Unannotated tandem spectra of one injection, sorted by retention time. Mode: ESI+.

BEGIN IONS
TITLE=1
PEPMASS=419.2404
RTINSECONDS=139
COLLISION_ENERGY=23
69.0894 1
80.0704 1
88.9063 1
193.9565 1
202.0774 3
203.0848 1
219.9868 1
266.8299 1
419.2404 100
END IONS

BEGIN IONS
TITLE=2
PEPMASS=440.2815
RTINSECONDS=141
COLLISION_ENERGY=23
67.9709 5
202.0780 31
203.0837 5
203.2062 7
284.9160 7
311.1296 100
347.1502 6
403.7459 6
440.2794 12
END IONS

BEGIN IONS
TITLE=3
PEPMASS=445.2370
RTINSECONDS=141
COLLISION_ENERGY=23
80.9479 2
107.9909 2
132.1598 2
202.0780 14
220.8838 2
249.2261 2
343.9734 2
402.8378 2
427.0562 2
445.2370 100
END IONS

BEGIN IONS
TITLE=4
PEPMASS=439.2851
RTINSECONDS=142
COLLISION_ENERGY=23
56.0345 30
102.0396 30
130.1609 33
180.2179 26
216.9392 29
263.9019 27
296.9796 27
310.1333 100
424.9500 51
439.2885 34
END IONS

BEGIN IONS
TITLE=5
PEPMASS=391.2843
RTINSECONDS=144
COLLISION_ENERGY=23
65.9549 98
76.8846 100
97.9537 97
290.2823 92
END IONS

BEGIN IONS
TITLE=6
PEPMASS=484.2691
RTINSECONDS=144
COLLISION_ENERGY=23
80.9480 85
103.0337 46
278.6966 49
337.1270 81
355.1375 68
429.1659 47
484.2752 100
END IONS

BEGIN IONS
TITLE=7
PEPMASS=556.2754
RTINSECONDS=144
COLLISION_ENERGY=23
61.9585 77
133.0859 98
160.0009 72
167.8909 77
213.1496 92
215.8033 71
216.1573 67
241.1016 76
312.0872 79
320.7502 79
403.2054 100
495.0408 70
502.5313 69
END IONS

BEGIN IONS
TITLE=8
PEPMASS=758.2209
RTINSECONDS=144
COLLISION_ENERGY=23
80.9478 17
122.8465 4
149.0450 13
167.0553 8
199.1955 5
203.7644 4
221.0846 20
225.0427 10
239.0951 18
281.0508 39
299.0614 100
299.0815 8
341.0180 11
355.0694 37
359.0285 30
415.0358 35
429.0887 67
503.1078 51
526.4908 5
584.7858 5
758.2175 9
END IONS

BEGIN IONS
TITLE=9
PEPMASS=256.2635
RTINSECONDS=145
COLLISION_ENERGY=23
202.0895 1
256.2633 100
END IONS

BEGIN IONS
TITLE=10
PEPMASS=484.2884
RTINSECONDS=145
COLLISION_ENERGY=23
88.9354 95
131.9319 100
191.8094 86
279.9494 78
END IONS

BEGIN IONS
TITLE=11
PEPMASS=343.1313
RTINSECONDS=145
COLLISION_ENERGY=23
56.9704 5
231.7836 5
240.2319 24
281.1478 5
343.1306 100
END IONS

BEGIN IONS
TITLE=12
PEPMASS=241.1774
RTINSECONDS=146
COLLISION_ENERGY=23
108.9595 6
127.0543 8
241.1777 100
END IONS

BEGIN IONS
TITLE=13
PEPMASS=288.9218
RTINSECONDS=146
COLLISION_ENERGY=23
56.0793 48
94.9547 52
135.1533 45
189.1392 49
202.0894 92
220.9348 60
262.0490 46
271.2063 100
END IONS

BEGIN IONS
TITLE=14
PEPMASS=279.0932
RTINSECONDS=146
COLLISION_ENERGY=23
80.9479 6
84.9446 5
202.0894 7
268.0244 4
279.0931 100
END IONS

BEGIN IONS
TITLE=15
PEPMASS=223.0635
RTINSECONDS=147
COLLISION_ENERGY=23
68.0915 9
223.0637 100
END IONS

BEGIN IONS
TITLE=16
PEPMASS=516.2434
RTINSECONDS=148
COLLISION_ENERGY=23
83.0053 2
105.8875 2
107.9152 2
381.0831 2
422.0211 2
487.3103 2
516.2425 100
END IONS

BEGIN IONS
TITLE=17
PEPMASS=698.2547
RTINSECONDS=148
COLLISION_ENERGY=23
80.9479 100
84.1141 37
127.1062 41
157.1032 41
228.9641 57
233.8913 43
239.0959 43
265.8984 43
328.3189 44
369.1208 42
391.6505 39
541.0842 52
671.0676 46
END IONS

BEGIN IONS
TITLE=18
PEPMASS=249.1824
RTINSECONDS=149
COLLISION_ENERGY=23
190.2079 2
228.9716 3
249.1832 100
END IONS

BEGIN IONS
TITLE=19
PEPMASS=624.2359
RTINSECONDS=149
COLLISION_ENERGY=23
68.9730 82
75.9489 82
110.8829 91
173.8076 73
192.9166 100
222.8734 80
364.8303 76
483.3869 83
570.8700 96
END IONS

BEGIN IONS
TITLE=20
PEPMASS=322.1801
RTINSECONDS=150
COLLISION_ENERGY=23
51.9069 3
115.0592 3
221.2171 3
294.1860 6
322.1806 100
END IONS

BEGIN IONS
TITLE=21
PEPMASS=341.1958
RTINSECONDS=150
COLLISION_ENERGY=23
155.0128 49
173.0963 44
202.0660 100
202.0895 97
205.0417 41
314.0585 39
341.1935 81
END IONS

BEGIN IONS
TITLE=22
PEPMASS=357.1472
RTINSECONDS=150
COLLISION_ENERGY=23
73.9202 4
87.0018 3
151.9362 4
217.2263 3
249.9589 3
287.0070 5
295.7020 4
357.1468 100
END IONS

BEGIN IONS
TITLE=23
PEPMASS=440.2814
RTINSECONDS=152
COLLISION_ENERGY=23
123.1644 10
164.1340 10
311.1295 100
421.7122 12
440.2787 14
END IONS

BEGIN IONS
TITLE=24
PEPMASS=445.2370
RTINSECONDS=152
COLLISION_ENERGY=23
89.1064 4
127.9441 4
259.8419 4
387.3673 4
423.3554 4
430.4031 4
445.2365 100
END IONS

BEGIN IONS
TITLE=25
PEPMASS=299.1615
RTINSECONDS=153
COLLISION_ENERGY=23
57.0432 17
150.8710 16
154.0483 20
173.1576 16
200.1939 17
225.1266 19
299.1640 100
END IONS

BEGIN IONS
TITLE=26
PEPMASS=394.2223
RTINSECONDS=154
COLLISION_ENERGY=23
225.1118 71
228.9672 100
249.9577 48
END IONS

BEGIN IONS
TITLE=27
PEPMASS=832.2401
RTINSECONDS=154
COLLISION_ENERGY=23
167.0553 8
221.0849 14
225.2148 7
281.0524 14
299.0623 23
355.0699 100
357.1107 8
415.0382 16
429.0894 13
476.3661 8
483.1253 8
END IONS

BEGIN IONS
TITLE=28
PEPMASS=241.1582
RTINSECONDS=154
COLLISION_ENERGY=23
63.0467 21
64.9140 25
130.1704 23
135.0573 24
195.9619 24
241.1588 100
END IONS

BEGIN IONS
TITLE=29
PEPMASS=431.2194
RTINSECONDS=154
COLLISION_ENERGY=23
56.0753 7
142.1272 8
361.0281 17
366.2394 7
431.2196 100
END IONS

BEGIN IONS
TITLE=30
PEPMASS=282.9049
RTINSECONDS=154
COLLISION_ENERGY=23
191.1416 70
228.9630 100
230.2928 74
END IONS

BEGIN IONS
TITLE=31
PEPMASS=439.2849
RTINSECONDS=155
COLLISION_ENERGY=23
115.9416 56
146.9358 61
179.1148 67
233.1257 57
310.1328 100
324.6932 67
END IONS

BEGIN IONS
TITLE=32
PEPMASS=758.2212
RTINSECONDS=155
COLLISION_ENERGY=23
80.9480 16
133.0868 6
149.0454 12
167.0550 8
172.7917 6
202.0778 40
221.0848 17
225.0432 7
239.0955 21
281.0510 40
295.1034 8
299.0617 100
299.0818 10
341.0174 18
355.0702 48
359.0280 37
415.0356 41
429.0892 69
503.1074 55
607.5583 6
632.5971 6
758.2228 7
END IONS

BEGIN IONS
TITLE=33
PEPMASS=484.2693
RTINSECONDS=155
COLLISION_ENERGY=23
95.9600 15
202.0779 100
228.9626 16
273.0869 15
337.1269 22
355.1378 23
484.2764 35
END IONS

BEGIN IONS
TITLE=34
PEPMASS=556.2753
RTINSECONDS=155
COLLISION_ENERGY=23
92.6185 14
102.3969 15
117.5828 15
150.2908 15
150.9444 14
152.3906 15
202.0778 100
277.3385 17
END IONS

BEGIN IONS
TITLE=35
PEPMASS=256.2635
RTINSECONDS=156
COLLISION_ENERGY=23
202.0776 2
256.2633 100
END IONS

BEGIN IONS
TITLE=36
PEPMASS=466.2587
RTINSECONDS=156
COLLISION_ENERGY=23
62.0652 16
77.8978 17
80.9483 24
112.0325 21
117.1455 17
202.0778 100
204.0299 18
292.8728 20
315.3721 18
353.2809 18
386.7176 18
END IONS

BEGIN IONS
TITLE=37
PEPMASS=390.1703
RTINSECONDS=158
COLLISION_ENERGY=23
54.0038 62
76.9469 72
79.9944 77
193.8930 68
239.0086 68
253.7219 79
268.0971 100
270.1585 69
275.9162 88
END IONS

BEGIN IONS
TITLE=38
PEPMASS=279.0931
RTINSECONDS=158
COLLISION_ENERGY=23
67.0181 4
80.9479 6
100.0692 5
279.0932 100
END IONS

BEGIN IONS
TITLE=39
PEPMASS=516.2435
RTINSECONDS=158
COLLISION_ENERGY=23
75.0190 1
164.3174 1
326.0816 1
349.6099 1
516.2430 100
END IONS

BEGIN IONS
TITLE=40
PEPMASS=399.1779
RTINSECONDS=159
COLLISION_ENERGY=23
120.1146 2
176.8253 3
203.0206 3
352.1157 3
399.1775 100
END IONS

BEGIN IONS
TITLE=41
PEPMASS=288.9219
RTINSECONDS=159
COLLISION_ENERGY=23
67.8926 54
87.0475 55
90.9767 75
220.1468 53
271.2060 100
END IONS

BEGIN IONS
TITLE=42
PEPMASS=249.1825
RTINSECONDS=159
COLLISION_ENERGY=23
102.0624 3
153.1549 3
178.2206 2
228.9677 3
249.1835 100
END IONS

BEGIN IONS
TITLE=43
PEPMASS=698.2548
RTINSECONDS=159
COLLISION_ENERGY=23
223.2696 71
228.9638 100
239.1956 75
367.2646 77
381.8609 81
501.5632 74
577.7900 85
592.1871 83
635.3788 76
END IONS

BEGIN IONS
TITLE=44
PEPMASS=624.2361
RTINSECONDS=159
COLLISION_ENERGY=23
80.9479 74
93.9829 54
120.9325 60
123.8431 59
202.0894 100
257.2296 50
286.1761 55
333.2330 68
415.3198 57
451.7559 59
END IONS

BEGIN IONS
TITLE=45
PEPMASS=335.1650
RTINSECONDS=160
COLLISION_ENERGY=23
61.9569 82
188.9737 100
END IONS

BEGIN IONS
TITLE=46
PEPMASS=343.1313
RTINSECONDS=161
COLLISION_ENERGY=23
142.1205 4
188.9070 4
191.0507 4
225.1274 4
228.9658 5
240.2325 14
292.0312 5
343.1309 100
END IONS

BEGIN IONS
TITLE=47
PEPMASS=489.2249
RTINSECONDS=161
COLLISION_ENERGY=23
62.0098 6
64.9109 6
81.0115 6
239.9882 7
489.2232 100
END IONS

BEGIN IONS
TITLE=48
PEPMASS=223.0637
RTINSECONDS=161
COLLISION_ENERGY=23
107.0769 9
139.1171 9
164.9206 9
192.9322 9
196.1330 8
207.0316 15
223.0636 100
END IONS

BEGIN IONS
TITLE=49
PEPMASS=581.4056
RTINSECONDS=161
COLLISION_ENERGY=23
133.0859 70
202.0892 100
202.1187 49
258.8531 47
END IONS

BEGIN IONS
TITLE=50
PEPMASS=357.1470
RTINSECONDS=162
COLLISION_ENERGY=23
58.9080 2
68.9076 2
126.0292 2
228.0697 2
247.8946 2
287.0065 3
310.9374 2
341.4047 2
357.1471 100
END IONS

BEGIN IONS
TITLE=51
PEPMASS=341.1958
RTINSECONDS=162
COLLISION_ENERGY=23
51.0347 66
56.9671 54
80.9478 100
173.0964 69
212.1260 55
213.9731 58
262.2326 76
341.1933 84
END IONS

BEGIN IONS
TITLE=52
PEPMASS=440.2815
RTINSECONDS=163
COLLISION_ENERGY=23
80.9478 27
95.0486 26
162.0558 25
173.8708 27
175.9572 29
311.1299 100
END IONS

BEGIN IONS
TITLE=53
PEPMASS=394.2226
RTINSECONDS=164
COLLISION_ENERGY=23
55.0541 45
191.0649 49
206.0629 47
225.1119 100
END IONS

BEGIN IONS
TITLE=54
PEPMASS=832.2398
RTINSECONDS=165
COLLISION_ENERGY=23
110.8510 8
140.1392 9
221.0844 15
228.9687 9
239.0946 14
281.0517 17
299.0617 34
302.2816 9
355.0697 100
415.0368 13
429.0892 27
520.4669 10
561.7908 11
END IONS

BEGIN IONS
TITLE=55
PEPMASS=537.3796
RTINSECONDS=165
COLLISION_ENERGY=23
105.9813 48
180.1494 54
202.0892 100
359.0277 60
461.1433 61
END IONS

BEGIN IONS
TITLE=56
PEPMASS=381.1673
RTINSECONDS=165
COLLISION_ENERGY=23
60.9473 9
130.9697 11
381.1699 100
END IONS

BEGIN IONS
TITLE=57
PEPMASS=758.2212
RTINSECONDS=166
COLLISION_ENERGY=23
80.9479 7
128.1159 6
149.0450 17
154.9147 6
167.0558 10
221.0847 20
225.0432 17
239.0949 15
281.0511 36
295.1040 10
296.8306 5
299.0616 100
341.0194 15
355.0694 42
359.0281 31
415.0366 49
429.0882 65
503.1075 41
END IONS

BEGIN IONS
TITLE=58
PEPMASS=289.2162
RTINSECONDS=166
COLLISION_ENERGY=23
271.2062 12
289.2159 100
END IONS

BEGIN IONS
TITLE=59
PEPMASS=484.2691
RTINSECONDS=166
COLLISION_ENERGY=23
58.8791 34
67.0380 37
98.4111 33
154.2355 39
182.2143 33
298.5700 35
342.4874 35
484.2744 100
END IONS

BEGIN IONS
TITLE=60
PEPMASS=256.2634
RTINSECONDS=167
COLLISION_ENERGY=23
256.2633 100
END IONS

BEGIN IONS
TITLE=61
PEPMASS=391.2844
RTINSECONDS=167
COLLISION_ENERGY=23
51.0248 82
163.9208 87
272.0374 93
331.2806 100
END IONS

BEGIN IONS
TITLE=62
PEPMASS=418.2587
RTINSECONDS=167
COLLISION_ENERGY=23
53.2391 80
53.6887 100
55.1068 73
56.0518 66
56.2301 67
57.3299 65
63.6567 67
86.1670 83
89.0564 75
111.4421 73
119.2678 75
159.1186 75
END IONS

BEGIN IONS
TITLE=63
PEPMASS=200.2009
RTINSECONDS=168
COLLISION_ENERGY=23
200.2009 100
END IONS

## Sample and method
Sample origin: Homo sapiens
Acquired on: Thermo Orbitrap Exploris 240
This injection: material: cultured fibroblast cells; treatment: mock infection; strain: HFF-hTERT fibroblasts; time: 24 hours post infection; sample source: Primary human fibroblast cells (HFF)
Dataset: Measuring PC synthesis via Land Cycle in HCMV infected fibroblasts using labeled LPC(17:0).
